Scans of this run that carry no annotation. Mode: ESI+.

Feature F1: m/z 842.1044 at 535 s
m/e  Abundance
87.0424  144
99.0785  94
101.0950  60
117.0912  171
157.1197  53
175.1343  168
186.1250  66
215.1456  60
227.1998  61
233.1712  120
244.1629  114
255.1537  51
273.1854  73
302.2111  53
313.1957  55
360.2562  52
389.2449  105
445.2831  70
447.2915  115
505.3343  232
563.3800  154
619.3970  60
621.4139  142
679.4589  117
680.4600  58
737.5032  118
738.5088  51
795.5402  147
833.6015  63
834.0745  74
838.6100  52
839.6297  189
840.1281  92
842.1054  1000

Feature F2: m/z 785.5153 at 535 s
m/e  Abundance
81.0300  19
87.0425  152
101.0960  27
145.0834  20
157.1201  19
175.1379  23
184.0742  16
203.1254  39
229.1419  45
261.1679  23
359.2102  16
365.1345  19
402.3544  15
445.2408  20
533.3387  16
704.4824  19
733.4852  30
733.9838  20
762.5053  70
763.0130  51
763.5156  20
781.5657  46
782.5731  29
783.0374  321
783.1074  26
783.1750  18
783.5403  291
783.6274  26
783.8627  25
785.5129  1000

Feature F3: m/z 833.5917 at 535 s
m/e  Abundance
81.0293  174
87.0411  166
99.0803  312
101.0938  216
117.0896  1000
157.1223  161
159.1351  127
175.1312  725
186.1234  362
215.1454  635
233.1749  402
235.1643  126
244.1672  336
273.1864  529
291.2160  167
302.2057  302
302.7113  165
313.2021  105
331.2253  271
331.7267  141
349.2547  149
360.2476  116
360.7468  108
389.2513  250
418.2904  138
447.2897  344
505.3357  271
563.3784  241
621.4217  226
679.4666  209
680.4724  103
737.4982  210
795.5502  154
829.6309  148
830.6493  111
833.5968  112

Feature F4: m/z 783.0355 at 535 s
m/e  Abundance
81.0289  145
87.0430  793
101.0689  79
117.0929  86
145.0843  95
175.1323  133
177.1122  74
184.0733  81
200.1208  67
203.1302  91
215.1434  58
229.1435  107
233.1820  86
239.1680  52
244.1642  53
316.2016  70
337.0908  63
365.1354  73
469.2512  60
475.2950  53
529.3541  79
762.5037  133
763.0254  138
779.4639  90
779.5176  107
779.6201  70
780.5620  195
780.6287  61
781.0608  171
781.4297  53
783.0326  1000

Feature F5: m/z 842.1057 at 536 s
m/e  Abundance
81.0311  28
87.0429  57
99.0790  61
101.0943  60
117.0901  122
175.1319  90
186.1235  78
215.1470  37
233.1734  54
244.1648  48
273.1866  54
302.2097  60
313.1990  50
331.2174  39
360.2472  36
371.2397  27
389.2516  80
390.2539  34
447.2942  120
505.3360  118
563.3743  116
619.4054  34
621.4195  111
622.4274  30
679.4620  112
680.4538  46
737.4965  74
738.5114  49
795.5381  75
796.5579  28
833.5894  54
834.0889  60
839.2512  31
839.6250  96
840.1289  91
842.1050  1000

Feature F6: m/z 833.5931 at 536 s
m/e  Abundance
81.0295  136
87.0412  154
99.0782  240
101.0957  278
115.0739  286
117.0900  1000
157.1021  165
157.1229  379
175.1326  708
186.1240  564
215.1451  781
233.1743  509
244.1649  752
264.1788  162
273.1874  640
291.2195  178
299.7299  167
302.2068  402
313.1948  176
331.2206  254
331.7274  178
371.2430  136
389.2512  293
447.2903  369
505.3364  452
506.3435  131
563.3776  353
619.4131  124
621.4142  407
679.4576  293
737.4987  339
738.5049  147
795.5410  214
829.6271  139
831.5935  142
833.5928  239

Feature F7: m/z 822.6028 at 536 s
m/e  Abundance
87.0419  375
99.0787  397
101.0954  212
108.0847  248
115.0754  304
117.0896  1000
137.1088  100
157.1214  314
159.1349  129
166.1279  157
175.1321  687
176.1378  173
195.1511  172
204.1524  360
215.1632  83
233.1770  726
262.1963  160
273.1817  83
285.2577  87
289.2008  89
291.2159  333
291.7175  107
292.2181  100
310.2372  87
320.2340  234
367.2685  208
378.2857  112
407.2966  115
425.3122  136
483.3530  128
525.8335  83
541.3934  135
599.4462  108
819.5655  205
820.5889  280
820.9136  201

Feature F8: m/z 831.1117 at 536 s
m/e  Abundance
81.0301  216
87.0430  214
99.0781  310
101.0916  101
115.0732  294
117.0898  1000
157.1194  259
159.1357  177
175.1320  501
186.1215  152
206.1377  105
215.1454  428
233.1752  410
244.1664  535
270.7102  109
273.1870  408
291.2154  141
302.2068  490
331.2257  294
357.7733  103
360.2543  149
389.2525  235
447.2975  427
503.3180  133
505.3345  417
506.3318  113
561.3649  115
563.3727  271
564.3786  144
621.4162  371
679.4573  241
680.4626  138
737.5048  255
738.5106  125
795.5405  246
829.5509  130

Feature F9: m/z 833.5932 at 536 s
m/e  Abundance
81.0294  109
87.0422  192
99.0792  295
101.0955  419
115.0745  323
117.0893  1000
157.1031  154
157.1212  232
159.1350  128
175.1321  791
186.1227  641
215.1460  571
233.1738  509
244.1649  500
264.1835  115
270.7090  127
273.1873  579
291.2159  194
302.2076  416
302.7127  106
313.1971  116
331.2310  306
360.2506  210
389.2558  302
407.2975  132
445.2807  103
447.2957  278
505.3349  374
561.3565  112
563.3772  342
564.3774  104
621.4186  314
679.4586  350
737.5034  287
795.5402  147
833.5906  109

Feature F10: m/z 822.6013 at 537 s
m/e  Abundance
87.0419  271
99.0785  495
101.0950  194
108.0850  208
115.0739  287
117.0897  923
137.1091  210
157.1206  309
159.1376  87
166.1283  254
173.1178  130
175.1328  1000
176.1364  129
195.1480  212
204.1529  336
233.1748  725
234.1761  116
262.1951  342
263.1970  171
291.2192  563
291.7202  82
292.2195  85
320.2365  85
378.7676  86
407.3027  112
425.3109  120
465.3436  134
467.8082  88
483.3509  90
599.4295  115
655.4773  143
795.5459  110
814.5688  97
819.6061  93
820.5908  200
820.9128  107

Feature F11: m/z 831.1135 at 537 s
m/e  Abundance
81.0301  198
87.0422  249
99.0801  392
101.0947  276
115.0738  300
117.0897  1000
157.1200  247
175.1312  624
186.1239  560
214.1395  126
215.1452  478
233.1756  605
235.1585  116
244.1647  562
273.1868  546
293.2043  153
302.2063  523
302.7099  126
313.1961  128
331.2296  336
360.2452  137
371.2379  119
389.2548  404
418.2896  126
447.2943  344
448.2924  118
505.3334  280
563.3760  479
564.3788  166
621.4155  375
679.4586  350
680.4669  130
737.5018  349
738.4998  123
795.5372  218
796.5441  113

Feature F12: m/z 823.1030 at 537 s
m/e  Abundance
87.0432  278
97.0625  78
99.0797  395
101.0947  181
108.0843  154
115.0747  576
117.0892  1000
137.1051  237
157.1209  340
159.1372  81
166.1257  218
175.1326  872
176.1340  130
195.1485  232
204.1535  288
215.1655  75
224.1672  119
233.1741  852
234.1800  81
262.1940  468
291.2165  313
291.7183  103
320.2379  151
347.2483  74
349.2590  255
378.2876  89
407.3007  111
465.3468  102
542.3935  83
599.4333  108
820.0511  74
820.5759  149
820.9301  93
821.0723  111
821.2523  97
821.5458  124

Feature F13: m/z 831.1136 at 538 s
m/e  Abundance
81.0295  143
87.0421  236
99.0788  397
101.0949  264
115.0739  323
117.0899  1000
157.1215  316
159.1352  138
175.1324  633
176.1346  126
186.1233  524
215.1433  515
233.1729  342
244.1661  556
273.1873  678
291.2153  244
302.2079  508
302.7081  158
331.2292  406
360.2471  199
389.2519  345
418.2910  133
445.2754  156
447.2937  432
448.2971  145
505.3367  526
563.3729  560
564.3759  157
619.4059  139
621.4155  421
679.4583  498
680.4730  151
737.5036  319
738.5077  180
795.5419  291
829.5591  183

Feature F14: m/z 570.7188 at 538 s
m/e  Abundance
117.0930  39
158.0795  56
175.1321  27
213.7889  22
244.1774  22
247.8297  52
267.1794  30
283.2826  61
284.2805  31
301.3138  28
311.3185  28
312.2224  23
380.2368  22
389.2490  31
409.2675  32
443.2655  26
447.2913  22
505.3304  37
563.3796  54
565.5262  26
567.4002  25
567.4467  34
567.5659  38
568.4106  35
568.5719  32
570.7197  1000

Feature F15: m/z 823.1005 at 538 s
m/e  Abundance
79.0637  84
87.0425  289
99.0798  434
100.0825  94
101.0948  294
108.0842  520
115.0744  419
117.0892  971
118.0948  115
137.1059  200
157.1219  363
158.1263  82
159.1364  185
166.1259  237
175.1310  840
176.1343  103
195.1462  193
204.1523  375
231.1613  78
233.1743  1000
234.1822  101
262.1938  396
291.2158  448
292.2201  123
309.2254  94
320.2415  190
320.7413  79
349.2585  160
407.2962  125
425.3152  95
483.3473  106
541.3940  80
657.4724  90
820.5689  229
820.9202  152
821.5778  115

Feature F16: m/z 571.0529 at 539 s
m/e  Abundance
99.0766  30
117.0938  47
175.1313  33
186.1248  56
244.1662  57
248.1498  43
255.1600  29
283.2829  87
300.3098  29
302.2060  34
310.3088  54
311.3172  56
312.3143  37
313.1911  33
319.1945  44
409.7622  32
438.2789  31
448.2976  41
487.3301  40
505.3427  36
531.9304  37
546.3604  28
563.3712  48
567.5737  37
568.4713  30
569.4129  32
571.0540  1000

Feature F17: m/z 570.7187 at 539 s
m/e  Abundance
81.0302  49
115.0748  24
117.0906  45
186.1207  27
244.1618  55
247.8286  27
248.1707  26
267.1705  34
282.2755  40
283.2805  87
284.2813  69
300.3002  25
311.3134  91
312.3153  84
313.1967  26
317.1735  29
322.2151  26
447.2880  69
505.3242  32
563.3861  40
567.5720  92
568.5698  41
570.7183  1000

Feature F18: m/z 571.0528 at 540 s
m/e  Abundance
81.0301  39
87.0421  24
117.0913  46
159.1131  22
175.1326  36
186.1277  49
215.1439  39
247.8341  35
267.1780  28
271.1483  21
282.2809  22
283.2807  44
286.8552  22
310.3221  29
311.3119  61
311.7151  22
312.3172  57
319.1836  28
331.2117  24
337.1081  24
380.2456  29
387.2351  49
389.2522  42
391.2672  22
409.2749  22
438.7845  44
447.2978  49
487.3283  21
505.3488  34
563.3732  33
567.5717  34
568.5760  34
571.0543  1000

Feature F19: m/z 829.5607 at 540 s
m/e  Abundance
81.0293  120
87.0424  184
99.0787  381
101.0948  247
115.0743  361
117.0890  491
157.1042  169
157.1213  233
159.1395  117
175.1319  425
186.1245  326
215.1457  291
233.1734  292
235.1630  152
244.1649  354
270.7074  186
273.1859  423
291.2142  143
302.2090  265
331.2287  331
360.2479  138
389.2499  201
447.2958  369
505.3375  312
563.3785  243
621.4210  302
622.4250  104
677.4454  102
679.4588  358
680.4652  119
737.5007  226
738.5071  102
795.5438  219
827.0803  185
827.5991  185
829.5601  1000

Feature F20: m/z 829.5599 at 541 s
m/e  Abundance
81.0296  155
87.0426  247
99.0795  197
101.0957  253
115.0748  183
117.0893  523
157.1014  148
157.1216  195
159.1355  90
175.1332  271
186.1249  322
214.1367  99
215.1442  406
233.1742  252
244.1653  284
270.7071  96
273.1860  235
291.2159  128
302.2071  222
331.2116  119
389.2522  165
447.2917  346
505.3299  291
563.3776  322
621.4190  254
622.4206  92
679.4591  265
737.5039  198
738.5068  115
795.5389  171
796.5641  85
806.5519  92
826.5851  93
827.0756  206
827.5841  293
829.5591  1000

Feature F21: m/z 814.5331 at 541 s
m/e  Abundance
81.0320  46
87.0426  337
99.0786  29
101.0709  31
115.0752  62
117.0887  87
157.1209  53
175.1343  81
186.1274  32
200.1224  36
203.1299  47
229.1418  64
233.1767  31
258.1654  65
287.1839  43
302.2097  29
313.1981  38
409.2684  28
417.2448  60
475.2863  30
591.3679  49
619.3958  32
652.5789  31
661.4385  36
762.5098  47
791.5402  58
792.0355  95
793.0410  31
810.5879  35
811.5532  58
811.6282  156
812.0567  256
812.4989  41
812.5657  379
812.6747  28
814.5338  1000

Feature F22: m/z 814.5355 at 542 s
m/e  Abundance
81.0279  52
87.0425  306
99.0765  34
101.0951  44
115.0733  39
117.0911  87
145.0872  34
175.1330  56
200.1212  46
203.1263  36
229.1418  70
233.1737  37
255.1542  24
258.1625  116
261.1749  24
267.1763  24
273.1918  23
287.1846  30
338.1038  28
365.1393  23
417.2456  40
475.2824  35
533.3332  30
561.3668  25
631.3903  29
762.5048  38
763.0143  27
791.5330  59
792.0346  63
810.5922  42
811.0684  27
811.6260  83
812.0571  385
812.5614  372
812.9656  32
814.5363  1000

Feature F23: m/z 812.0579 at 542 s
m/e  Abundance
81.0365  66
87.0425  837
88.0457  95
99.0787  170
115.0767  66
117.0897  334
145.0810  73
157.1254  67
203.1281  161
229.1453  70
233.1782  117
255.1594  64
313.1964  79
359.2027  73
371.2388  107
400.2840  67
417.2465  86
475.2829  64
497.3673  74
503.3181  64
533.3275  90
587.5493  79
762.5182  115
791.5285  196
792.0292  199
792.5306  182
808.5568  238
809.5737  340
810.0816  294
812.0559  1000

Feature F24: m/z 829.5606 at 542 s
m/e  Abundance
81.0311  121
87.0427  220
99.0791  111
101.0949  154
115.0733  147
117.0901  462
157.1205  116
159.1378  81
175.1325  227
186.1233  194
206.1411  69
215.1447  152
233.1745  199
244.1662  137
273.1880  211
299.7287  90
302.2113  97
328.7527  60
331.2233  111
360.2522  74
387.2412  68
389.2524  143
447.2925  148
505.3365  212
563.3734  134
621.4180  204
677.4458  59
679.4612  154
680.4590  65
737.5031  126
795.5427  151
806.5501  62
807.0640  86
827.0775  204
827.5803  210
829.5590  1000

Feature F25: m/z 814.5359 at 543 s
m/e  Abundance
87.0421  266
99.0826  26
117.0867  19
145.0851  21
176.1252  16
186.1232  17
200.1201  22
203.1283  57
229.1394  24
258.1638  29
299.1498  16
313.1957  23
319.2112  18
337.1082  20
387.2348  32
409.2643  21
467.3130  22
475.2883  27
487.3287  18
505.3479  22
554.3787  18
680.5706  24
737.5071  17
739.4954  22
762.5203  25
763.0229  18
791.5303  88
792.0269  61
792.5388  53
793.0333  19
810.6216  25
811.5054  27
811.6114  40
812.0576  238
812.5610  313
814.5359  1000

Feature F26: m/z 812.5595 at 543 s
m/e  Abundance
81.0295  67
87.0424  734
101.0938  61
117.0886  117
145.0880  58
158.1289  60
159.1349  55
175.1324  56
203.1267  160
233.1738  57
247.8280  60
316.2034  72
325.8834  65
345.2420  56
365.1286  70
438.2959  63
467.3183  60
475.2921  64
533.3265  82
591.3637  74
619.4054  59
762.5223  55
791.5284  328
792.0339  193
792.5345  111
793.0475  85
809.5853  236
809.6390  89
810.0790  228
810.5978  105
812.5613  1000

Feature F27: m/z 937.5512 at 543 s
m/e  Abundance
177.1110  24
265.1452  22
277.1471  25
337.1017  24
365.1390  27
365.1891  25
413.0373  24
419.2408  25
476.8577  27
580.2750  25
587.5490  27
705.3408  25
751.3128  32
751.3566  30
752.3472  40
752.3821  34
764.5526  26
765.5368  25
765.5893  37
767.4160  23
777.3986  28
805.4073  31
807.4204  61
808.4069  34
825.4393  24
879.4648  39
881.4830  52
882.4958  37
933.5946  24
933.6685  48
934.6899  25
935.4653  42
935.5338  432
935.6981  29
935.9435  24
937.5494  1000

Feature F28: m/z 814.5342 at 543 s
m/e  Abundance
81.0293  28
87.0422  201
101.0960  21
117.0896  43
157.1192  21
175.1306  24
177.1154  16
203.1270  31
229.1392  27
233.1765  29
240.1633  14
244.1648  18
258.1603  27
261.1711  15
273.1849  15
291.2183  15
313.1933  17
316.2072  19
319.2122  17
325.2289  18
337.1084  29
417.2440  15
525.3639  13
737.5060  18
762.9978  14
763.5028  23
791.5309  55
792.0380  30
792.5463  18
810.5646  28
811.5698  21
811.6197  54
812.0571  381
812.1431  14
812.5613  443
814.5372  1000

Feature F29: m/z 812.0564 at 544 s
m/e  Abundance
87.0419  470
99.0763  74
115.0728  67
117.0891  194
145.0872  74
159.1369  56
175.1354  92
203.1231  96
229.1431  121
258.1611  74
287.1852  62
316.2071  48
337.1029  47
359.2009  77
409.2661  54
495.1577  45
737.5004  62
762.5089  62
777.5297  60
791.5315  224
792.0333  149
792.5367  101
807.5494  50
808.0574  50
808.5446  86
808.5855  70
809.5364  69
809.5939  287
810.0790  254
812.0603  1000

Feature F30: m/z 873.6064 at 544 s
m/e  Abundance
81.0294  13
87.0422  20
115.0721  23
117.0871  43
175.1301  51
176.1351  13
186.1256  18
201.1537  14
233.1710  39
322.2186  15
365.1381  26
447.2957  40
465.3364  16
505.3354  46
532.4138  14
559.5148  17
620.4104  13
621.4222  29
679.4661  37
680.4625  14
738.5024  13
793.5206  17
795.5453  26
845.0810  19
851.5776  15
853.5721  29
862.6125  13
863.1521  14
869.6694  18
870.1200  15
870.6185  26
871.1286  107
871.5573  16
871.6324  201
873.6038  1000

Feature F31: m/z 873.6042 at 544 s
m/e  Abundance
99.0798  19
101.0750  12
115.0742  22
117.0902  68
157.1207  14
159.1199  14
175.1337  40
195.1445  11
207.1252  13
213.1100  13
215.1459  22
244.1673  16
273.1828  19
302.2123  23
331.2075  12
389.2507  24
389.7734  12
445.1982  11
447.2904  25
448.3091  12
534.2625  11
563.3892  17
564.3837  18
592.4135  14
621.4156  19
677.4363  11
679.4630  14
786.5325  15
795.5359  19
863.1179  21
870.0773  13
870.1172  16
870.6236  61
871.1283  289
871.6243  195
873.6036  1000

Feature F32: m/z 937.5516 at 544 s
m/e  Abundance
93.0668  17
145.0892  14
181.9922  14
251.1320  18
265.1409  15
271.2581  18
337.1065  15
379.2135  17
395.0212  40
397.0293  17
413.0433  14
603.2745  16
622.2137  14
640.2335  14
649.2754  19
677.2831  14
689.3457  14
735.4370  14
751.3553  54
752.3558  27
765.5742  14
779.4228  30
780.4131  16
807.4128  88
808.4201  49
880.5991  25
881.4809  43
882.4807  27
883.5898  14
933.6721  21
933.7126  19
934.6575  18
935.0107  18
935.5412  179
935.7072  21
937.5525  1000

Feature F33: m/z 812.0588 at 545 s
m/e  Abundance
81.0293  86
87.0432  528
99.0778  121
101.0659  53
108.0852  50
117.0897  120
157.1194  115
175.1315  73
203.1306  105
229.1165  55
233.1751  71
243.2130  50
251.1855  49
313.2006  101
319.1935  45
337.1008  61
341.1919  56
365.1393  94
389.2521  50
401.2923  45
430.2805  61
445.2708  47
553.3475  45
587.5690  66
616.5609  92
649.4156  49
733.4849  63
737.5144  46
791.5331  205
792.0374  220
792.5375  122
808.5192  46
809.3962  63
809.5768  168
810.0901  106
812.0577  1000

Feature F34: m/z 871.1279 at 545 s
m/e  Abundance
87.0422  87
99.0803  102
115.0774  122
117.0915  109
157.1197  161
175.1312  242
176.1372  89
215.1449  112
273.1930  129
302.2107  132
331.2000  87
331.2314  130
389.2571  166
429.2859  96
447.2907  129
474.3513  89
505.3426  183
506.3430  104
545.3597  125
563.3765  267
621.4127  257
679.4681  249
737.4995  122
738.5094  145
795.5444  181
853.5663  152
854.5809  105
867.5793  152
867.6494  87
868.5779  120
868.6201  94
868.6913  132
869.1584  158
869.5368  91
869.5720  91
871.1263  1000

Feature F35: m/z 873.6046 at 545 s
m/e  Abundance
81.0310  30
87.0445  15
101.0934  15
115.0734  13
117.0893  34
157.1181  11
175.1334  42
186.1244  24
215.1539  11
233.1749  26
273.1877  27
331.2324  19
360.2484  12
389.2503  24
390.2529  11
447.2931  23
505.3361  31
561.3707  12
563.3748  15
622.4340  16
677.4275  9
679.4590  32
680.4674  11
719.4876  10
737.5014  22
738.4985  9
795.5510  22
796.5535  11
862.6176  12
870.1185  21
870.5614  14
870.6095  36
870.9092  11
871.1273  177
871.6313  261
873.6046  1000

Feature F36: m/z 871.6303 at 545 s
m/e  Abundance
115.0708  68
117.0912  249
157.0957  73
157.1218  164
159.1365  88
175.1361  71
215.1426  90
233.1746  118
273.1866  111
291.2123  68
313.1973  67
331.2286  66
389.2530  127
418.2946  95
447.2954  254
448.2975  83
505.3404  161
563.3823  90
564.3784  87
621.4179  225
622.4344  96
679.4637  185
680.4594  105
737.5073  212
795.5436  212
796.5515  98
835.5827  76
853.5907  95
854.5756  67
863.1164  76
868.6401  263
869.1544  74
869.5967  82
869.6508  198
870.1155  109
871.6304  1000

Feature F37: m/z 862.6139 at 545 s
m/e  Abundance
99.0787  243
101.0966  342
115.0732  267
117.0896  1000
157.1238  294
175.1320  809
186.1244  449
197.1110  135
215.1433  238
233.1741  521
244.1651  459
273.1869  677
291.2204  222
302.2100  292
302.7144  173
309.2266  151
328.7511  137
331.2274  407
360.2432  184
360.7548  173
369.2588  155
389.2605  238
447.2937  171
505.3342  355
534.3729  135
561.3625  177
563.3804  285
621.4205  328
679.4662  567
680.4656  180
737.5027  241
795.5388  223
796.5596  169
853.5841  449
859.6273  148
862.6127  141

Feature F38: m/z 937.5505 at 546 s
m/e  Abundance
101.0708  24
152.0791  19
175.1319  18
203.1192  15
261.1820  18
277.0314  23
306.0409  23
332.0237  17
337.1082  36
351.2958  16
365.1384  20
435.2017  15
487.2198  14
605.4767  15
649.2765  33
653.4968  15
677.2812  30
700.4742  15
723.3716  31
751.3537  36
752.3614  25
764.5781  25
765.5688  44
766.5668  18
779.4229  21
807.4158  35
808.4114  36
825.4137  25
842.5123  21
873.1397  16
881.4928  82
933.1752  15
933.6807  18
935.5250  76
935.8640  15
937.5488  1000

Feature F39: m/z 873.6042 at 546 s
m/e  Abundance
81.0286  11
87.0424  14
99.0791  21
117.0898  28
175.1336  27
186.1249  16
215.1446  8
233.1732  13
244.1678  16
302.2080  13
313.2001  13
389.2516  23
447.2924  24
487.3214  10
503.3194  9
505.3319  18
506.3423  11
561.3566  9
563.3801  32
621.4186  29
622.4269  12
679.4600  23
680.4664  9
737.4993  17
795.5496  17
796.5406  9
862.6143  17
863.1134  11
869.6448  10
870.1622  10
870.6101  18
871.1268  170
871.4639  9
871.6318  222
872.0184  9
873.6045  1000

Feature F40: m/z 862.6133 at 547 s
m/e  Abundance
81.0291  206
87.0428  160
99.0793  246
101.0940  244
115.0740  236
117.0900  1000
157.1213  215
159.1360  170
175.1329  492
186.1244  528
215.1442  450
233.1748  512
244.1657  507
270.7100  118
273.1879  545
291.2162  145
299.7299  113
302.2096  314
302.7117  159
331.2304  249
331.7328  115
360.2509  171
389.2628  185
447.2913  300
448.3058  89
505.3345  298
506.3404  93
563.3802  231
621.4189  179
679.4589  285
680.4628  90
737.5016  258
738.5148  117
795.5389  175
853.5846  136
859.0905  89

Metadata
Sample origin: Homo sapiens
Acquired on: maXis
Sample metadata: material: feces
Title: Danone fermentation study
